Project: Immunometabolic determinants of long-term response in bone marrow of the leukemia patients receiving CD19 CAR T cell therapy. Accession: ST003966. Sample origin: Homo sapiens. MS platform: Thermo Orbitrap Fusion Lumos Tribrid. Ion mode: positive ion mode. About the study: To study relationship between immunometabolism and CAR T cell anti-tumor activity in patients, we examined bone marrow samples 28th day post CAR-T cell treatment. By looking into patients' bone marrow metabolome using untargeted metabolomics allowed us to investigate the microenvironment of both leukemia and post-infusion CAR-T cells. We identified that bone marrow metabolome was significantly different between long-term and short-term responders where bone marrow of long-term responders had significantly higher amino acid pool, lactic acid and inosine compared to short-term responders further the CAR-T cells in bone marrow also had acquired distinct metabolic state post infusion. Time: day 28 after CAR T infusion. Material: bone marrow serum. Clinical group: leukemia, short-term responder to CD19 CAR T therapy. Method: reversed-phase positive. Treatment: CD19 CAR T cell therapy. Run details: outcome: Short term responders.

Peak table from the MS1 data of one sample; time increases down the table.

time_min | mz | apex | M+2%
11.04 | 383.2043 | 2.6e6 | -
11.04 | 730.5380 | 2.5e6 | -
11.04 | 517.3870 | 1.9e6 | -
11.04 | 577.1596 | 1.7e6 | -
11.04 | 489.3554 | 1.6e6 | -
11.04 | 432.2592 | 1.6e6 | -
11.04 | 463.3399 | 1.6e6 | -
11.04 | 731.5011 | 1.5e6 | -
11.04 | 460.2907 | 1.4e6 | -
11.04 | 536.1328 | 1.4e6 | -
11.04 | 672.5263 | 1.2e6 | -
11.04 | 673.5286 | 1.1e6 | -
11.04 | 495.2567 | 1.1e6 | -
11.04 | 365.1571 | 1.0e6 | -
11.04 | 563.4294 | 1.0e6 | -
11.04 | 533.3817 | 9.9e5 | -
11.04 | 341.1950 | 9.4e5 | -
11.04 | 165.1134 | 9.1e5 | -
11.04 | 434.2384 | 8.5e5 | -
11.04 | 369.1520 | 8.4e5 | -
11.04 | 451.2306 | 8.1e5 | -
11.04 | 523.2893 | 8.0e5 | -
11.04 | 495.2197 | 7.7e5 | -
11.04 | 535.1340 | 7.4e5 | -
11.04 | 115.0753 | 7.4e5 | -
11.04 | 353.1945 | 7.4e5 | -
11.04 | 346.1862 | 6.8e5 | -
11.04 | 427.1938 | 6.6e5 | -
11.04 | 577.4082 | 6.5e5 | -
11.04 | 509.2356 | 5.8e5 | -
11.04 | 295.1525 | 5.7e5 | -
11.04 | 381.2259 | 5.7e5 | -
11.05 | 431.3521 | 4.5e6 | -
11.05 | 353.1572 | 3.1e6 | -
11.05 | 509.3812 | 3.0e6 | -
11.05 | 477.3552 | 2.8e6 | -
11.05 | 381.1885 | 2.3e6 | -
11.05 | 397.1834 | 2.2e6 | -
11.05 | 323.1467 | 2.2e6 | -
11.05 | 367.1728 | 2.1e6 | -
